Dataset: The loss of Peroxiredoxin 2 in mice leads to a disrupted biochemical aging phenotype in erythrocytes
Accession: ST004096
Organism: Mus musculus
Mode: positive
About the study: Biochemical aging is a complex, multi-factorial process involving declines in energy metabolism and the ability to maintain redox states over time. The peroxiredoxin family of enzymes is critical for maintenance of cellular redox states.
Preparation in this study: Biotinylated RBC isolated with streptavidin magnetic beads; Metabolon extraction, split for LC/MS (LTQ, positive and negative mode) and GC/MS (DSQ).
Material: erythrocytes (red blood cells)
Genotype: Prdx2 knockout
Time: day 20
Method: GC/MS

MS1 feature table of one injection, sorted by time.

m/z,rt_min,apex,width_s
79.0,3.18,2.2e5,1
150.2,3.18,1.9e5,1
115.1,3.18,1.8e5,1
87.1,3.18,1.7e5,1
103.0,3.18,1.7e5,1
67.0,3.18,1.7e5,1
51.1,3.18,1.6e5,1
95.0,3.18,1.6e5,1
184.1,3.18,1.3e5,1
180.3,3.18,1.1e5,1
139.2,3.18,1.1e5,1
144.2,3.18,1.1e5,1
106.9,3.18,9.2e4,2
130.0,3.18,8.9e4,1
118.1,3.18,8.2e4,2
92.1,3.18,7.9e4,2
61.0,3.18,6.6e4,3
98.0,3.18,1.4e5,2
123.2,3.18,8.5e4,1
60.1,3.19,2.5e5,2
88.1,3.19,2.1e5,1
119.5,3.19,9.9e4,2
187.3,3.20,2.2e5,5
242.3,3.20,1.1e5,4
282.2,3.20,7.8e4,3
95.5,3.21,7.6e4,1
206.5,3.23,2.5e5,2
265.2,3.23,6.4e4,2
96.1,3.24,1.3e5,2
146.6,3.25,2.7e5,2
191.3,3.25,3.1e5,3
169.8,3.25,8.8e4,5
194.3,3.26,1.3e5,2
111.9,3.26,8.3e4,2
120.4,3.27,8.8e4,2
150.1,3.27,1.4e5,2
61.1,3.28,9.0e4,2
175.2,3.28,7.7e4,1
267.3,3.28,7.6e4,1
95.0,3.29,2.6e5,1
117.0,3.29,2.2e5,2
93.0,3.29,1.9e5,2
83.2,3.29,9.0e4,1
118.1,3.29,8.4e4,2
158.0,3.29,7.3e4,2
68.6,3.29,2.6e5,1
143.0,3.30,1.3e5,2
54.1,3.30,1.3e5,2
143.8,3.30,2.3e5,2
115.2,3.30,6.7e4,3
196.1,3.30,2.5e5,1
133.1,3.30,2.0e5,2
205.2,3.30,1.6e5,2
187.3,3.30,1.3e5,6
145.9,3.30,1.1e5,3
142.7,3.30,9.2e4,2
87.1,3.30,9.0e4,2
163.0,3.30,6.5e4,2
88.1,3.31,2.2e5,1
206.2,3.31,1.7e5,1
60.1,3.31,7.9e4,3
101.0,3.31,7.6e4,4
119.1,3.31,6.6e4,4
63.1,3.31,9.0e4,3
142.2,3.35,8.3e4,1
99.0,3.35,1.8e5,1
119.0,3.35,6.4e4,2
206.6,3.35,1.9e5,2
133.1,3.37,2.7e5,1
52.1,3.37,2.4e5,1
113.1,3.37,1.1e5,2
132.1,3.37,1.1e5,2
151.1,3.37,6.8e4,1
67.0,3.37,1.9e5,1
78.8,3.37,9.0e4,2
186.4,3.37,8.0e4,2
119.3,3.37,7.7e4,2
81.2,3.37,7.6e4,2
169.1,3.38,1.2e5,1
200.2,3.38,7.9e4,1
199.8,3.38,7.4e4,1
78.0,3.39,1.7e5,1
85.1,3.39,2.2e5,2
84.5,3.39,1.4e5,2
83.5,3.39,6.9e4,1
114.4,3.40,2.1e5,2
141.5,3.40,1.5e5,2
129.2,3.40,1.2e5,2
98.1,3.40,1.1e5,2
65.6,3.40,8.5e4,1
62.0,3.40,7.4e4,2
128.3,3.40,7.0e4,2
104.1,3.41,1.9e5,1
237.1,3.41,1.7e5,1
99.0,3.41,1.7e5,3
132.1,3.41,1.3e5,1
88.2,3.41,8.6e4,1
89.3,3.41,7.1e4,2
66.4,3.41,6.9e4,2
112.9,3.41,6.5e4,1
67.2,3.41,1.4e5,1
53.1,3.41,1.3e5,1
140.9,3.41,1.2e5,1
63.1,3.42,8.6e4,2
241.2,3.42,7.4e4,1
243.2,3.42,7.4e4,1
267.1,3.43,2.0e5,1
149.1,3.43,1.0e5,3
96.7,3.43,6.5e4,1
145.8,3.44,9.0e4,2
127.9,3.44,9.0e4,2
128.8,3.45,1.7e5,1
283.1,3.45,7.5e4,3
282.4,3.48,6.5e4,2
283.2,3.49,8.2e4,2
128.3,3.49,8.8e4,1
186.7,3.49,6.5e4,2
79.6,3.49,3.1e5,1
190.2,3.49,2.9e5,1
132.1,3.49,2.2e5,1
103.1,3.49,2.0e5,1
170.0,3.49,1.8e5,3
118.0,3.49,1.4e5,2
65.9,3.49,1.2e5,1
169.1,3.49,1.1e5,2
143.9,3.49,1.1e5,1
83.1,3.49,8.8e4,1
97.2,3.49,8.8e4,1
205.7,3.49,8.7e4,2
145.7,3.49,8.7e4,1
142.0,3.49,8.4e4,1
96.7,3.49,7.7e4,2
221.2,3.49,6.6e4,2
93.1,3.49,6.5e4,8
191.2,3.50,2.4e5,4
206.2,3.50,9.7e4,5
237.2,3.50,2.3e5,1
133.1,3.50,1.8e5,2
78.9,3.50,1.0e5,2
96.1,3.50,1.0e5,2
111.4,3.51,1.2e5,1
53.2,3.51,1.0e5,2
110.2,3.51,6.6e4,2
52.1,3.52,1.1e5,2
51.2,3.52,8.2e4,2
66.0,3.52,1.2e5,4
178.2,3.53,1.6e5,1
161.0,3.53,8.7e4,1
177.2,3.53,6.7e4,2
130.7,3.53,6.6e4,2
257.1,3.53,6.5e4,3
162.2,3.54,1.6e5,1
150.0,3.54,7.0e4,2
186.5,3.54,9.3e4,2
205.7,3.54,8.9e4,1
150.3,3.54,7.7e4,2
149.4,3.54,7.4e4,1
170.1,3.54,1.9e5,2
78.0,3.54,1.7e5,1
63.1,3.54,7.5e4,2
154.8,3.55,1.6e5,2
169.4,3.55,1.3e5,1
78.9,3.55,7.5e4,2
118.3,3.55,6.6e4,3
97.2,3.55,1.6e5,2
154.1,3.55,8.2e4,2
187.4,3.55,6.8e4,3
129.2,3.56,2.2e5,1
83.2,3.56,2.0e5,1
53.1,3.56,1.7e5,2
127.3,3.56,1.3e5,1
88.0,3.56,1.3e5,2
82.1,3.56,9.9e4,2
139.4,3.56,8.8e4,1
128.3,3.56,1.9e5,2
131.1,3.56,1.8e5,1
96.1,3.56,1.4e5,2
111.9,3.56,1.4e5,1
67.0,3.56,1.3e5,2
117.1,3.56,1.2e5,2
50.3,3.56,6.7e4,4
113.4,3.57,2.2e5,2
206.7,3.57,2.1e5,3
83.5,3.57,1.3e5,2
149.0,3.57,1.1e5,5
91.2,3.58,7.8e4,1
50.6,3.59,6.4e4,2
66.0,3.61,9.1e4,2
190.2,3.61,8.9e4,1
145.9,3.61,7.7e4,3
78.0,3.62,1.1e5,1
68.8,3.63,1.4e5,2
103.1,3.63,7.0e4,2
105.1,3.63,2.4e5,2
67.1,3.63,9.2e4,2
119.1,3.64,6.5e4,2
145.2,3.64,1.7e5,3
51.1,3.64,6.6e4,4
68.3,3.65,9.5e4,2
65.8,3.65,7.1e4,1
76.1,3.66,2.2e5,6
52.1,3.66,9.9e4,1
70.0,3.66,2.8e5,2
115.6,3.66,1.6e5,1
170.0,3.66,1.3e5,3
129.2,3.67,2.4e5,2
57.1,3.67,1.5e5,1
102.1,3.67,9.5e4,3
128.6,3.67,2.2e5,1
100.1,3.67,1.8e5,2
127.6,3.67,9.3e4,1
173.2,3.67,9.0e4,2
114.1,3.67,7.1e4,1
101.2,3.68,6.9e4,3
95.6,3.69,8.2e4,2
119.0,3.69,2.6e5,2
252.2,3.69,2.0e5,1
247.3,3.69,1.5e5,1
235.1,3.69,1.4e5,1
117.8,3.69,9.9e4,2
273.6,3.69,8.1e4,1
112.2,3.69,8.1e4,1
163.0,3.70,3.1e5,1
277.3,3.70,3.0e5,1
177.0,3.70,3.0e5,1
179.1,3.70,3.0e5,1
190.1,3.70,2.4e5,2
178.1,3.70,2.3e5,1
103.1,3.70,2.2e5,1
105.0,3.70,1.9e5,1
203.0,3.70,1.8e5,1
204.2,3.70,1.5e5,1
96.2,3.70,1.4e5,2
125.7,3.70,1.3e5,1
253.1,3.70,1.2e5,1
236.0,3.70,1.0e5,1
102.6,3.70,8.7e4,1
104.0,3.70,7.9e4,1
262.4,3.70,7.1e4,1
110.0,3.70,6.6e4,1
245.2,3.70,6.4e4,1
85.4,3.70,2.9e5,3
56.1,3.70,2.8e5,1
57.1,3.70,1.8e5,2
118.2,3.70,1.7e5,2
165.0,3.70,1.6e5,1
275.7,3.70,9.7e4,2
164.0,3.70,8.7e4,1
84.1,3.71,1.9e5,1
118.8,3.71,1.1e5,1
66.1,3.71,9.6e4,2
203.6,3.71,8.6e4,1
116.1,3.71,1.2e5,2
83.1,3.71,7.8e4,1
146.2,3.72,3.0e5,2
206.1,3.72,3.0e5,1
115.0,3.72,2.6e5,1
204.2,3.72,1.7e5,1
132.1,3.72,1.6e5,1
95.0,3.72,1.3e5,2
217.3,3.72,9.9e4,1
161.2,3.72,7.8e4,3
247.3,3.72,6.5e4,1
51.1,3.73,6.5e4,1
100.3,3.75,1.3e5,1
101.1,3.75,6.5e4,2
280.7,3.76,8.1e4,2
86.2,3.77,1.3e5,2
193.1,3.77,1.2e5,8
103.2,3.77,8.6e4,1
130.8,3.77,7.4e4,1
105.1,3.78,1.3e5,1
91.0,3.78,8.6e4,1
92.9,3.78,6.7e4,1
125.6,3.78,1.1e5,4
281.8,3.79,7.4e4,3
96.3,3.79,6.9e4,3
206.5,3.79,1.5e5,2
141.2,3.80,8.1e4,4
95.9,3.80,8.5e4,3
280.3,3.81,6.7e4,5
140.9,3.81,9.1e4,4
190.2,3.82,6.5e4,4
204.7,3.82,8.0e4,1
116.1,3.83,1.2e5,1
157.9,3.83,1.1e5,1
149.1,3.83,9.9e4,3
131.1,3.83,9.3e4,2
117.2,3.84,7.9e4,3
146.0,3.84,9.6e4,4
142.3,3.86,1.1e5,1
156.2,3.86,6.7e4,1
280.8,3.86,2.2e5,2
143.2,3.86,7.0e4,1
68.2,3.88,1.2e5,3
113.2,3.88,2.1e5,1
197.1,3.88,1.4e5,2
50.4,3.88,1.3e5,2
114.1,3.89,2.9e5,2
54.1,3.89,2.9e5,1
97.0,3.89,2.7e5,1
84.2,3.89,2.6e5,2
182.3,3.89,2.4e5,1
197.3,3.89,1.5e5,1
170.1,3.89,1.5e5,2
51.1,3.89,1.4e5,2
181.6,3.89,1.2e5,1
154.2,3.89,1.2e5,1
67.9,3.89,1.1e5,2
95.7,3.89,9.7e4,2
105.9,3.89,8.9e4,2
99.2,3.89,8.3e4,2
97.8,3.89,8.0e4,1
167.9,3.89,6.6e4,2
168.6,3.89,3.0e5,1
125.2,3.89,2.8e5,2
106.2,3.89,1.4e5,2
124.4,3.89,1.3e5,2
187.7,3.89,1.2e5,2
96.1,3.89,8.7e4,4
190.4,3.89,8.4e4,3
52.2,3.89,7.3e4,1
53.1,3.89,7.0e4,1
102.1,3.89,8.0e4,1
193.2,3.90,1.2e5,3
133.1,3.90,9.9e4,3
103.1,3.90,6.6e4,2
120.0,3.91,3.2e5,2
105.1,3.91,2.4e5,2
104.4,3.91,9.3e4,2
119.1,3.91,8.9e4,3
264.7,3.91,8.1e4,2
205.8,3.91,7.1e4,9
189.4,3.92,7.0e4,2
281.2,3.93,1.9e5,4
145.6,3.93,6.6e4,2
248.2,3.94,8.7e4,1
66.1,3.94,8.4e4,8
156.8,3.95,1.1e5,3
61.1,3.95,6.9e4,1
55.1,3.96,1.1e5,1
101.0,3.96,7.9e4,1
67.0,3.96,7.3e4,2
143.2,3.96,9.4e4,1
172.1,3.96,8.9e4,1
206.4,3.98,8.8e4,2
93.1,3.99,8.4e4,1
194.1,4.00,8.1e4,1
190.5,4.00,6.8e4,3
251.1,4.01,1.1e5,1
84.3,4.01,6.6e4,1
206.2,4.02,6.5e4,2
53.1,4.03,7.6e4,1
65.4,4.03,6.9e4,1
71.1,4.03,3.2e5,1
124.2,4.03,2.0e5,1
55.1,4.03,1.9e5,1
85.2,4.03,1.4e5,2
113.2,4.03,1.4e5,1
170.1,4.03,9.9e4,2
96.2,4.03,9.8e4,3
125.0,4.03,9.4e4,1
52.3,4.03,6.6e4,2
98.1,4.04,3.1e5,1
84.1,4.04,1.1e5,1
54.1,4.04,1.1e5,1
141.1,4.04,1.0e5,1
57.1,4.04,9.8e4,2
112.1,4.04,8.2e4,1
68.1,4.04,8.9e4,2
209.1,4.04,1.3e5,5
221.2,4.05,7.4e4,1
87.2,4.05,1.2e5,2
116.1,4.08,1.6e5,2
157.1,4.08,1.6e5,1
260.1,4.08,1.4e5,2
190.2,4.08,1.3e5,2
136.1,4.08,1.1e5,1
113.0,4.08,9.9e4,1
144.1,4.08,3.1e5,1
178.1,4.08,3.1e5,1
316.1,4.08,2.8e5,1
70.1,4.08,2.8e5,1
86.1,4.08,2.7e5,2
196.1,4.08,2.6e5,1
116.8,4.08,2.5e5,1
189.2,4.08,2.4e5,1
137.1,4.08,2.3e5,1
205.2,4.08,2.1e5,1
121.1,4.08,2.0e5,1
130.2,4.08,1.8e5,2
134.2,4.08,1.7e5,1
57.1,4.08,1.7e5,2
159.0,4.08,1.7e5,1
160.2,4.08,1.6e5,1
104.1,4.08,1.6e5,1
143.1,4.08,1.5e5,1
118.1,4.08,1.5e5,1
119.1,4.08,1.4e5,1
66.2,4.08,1.4e5,2
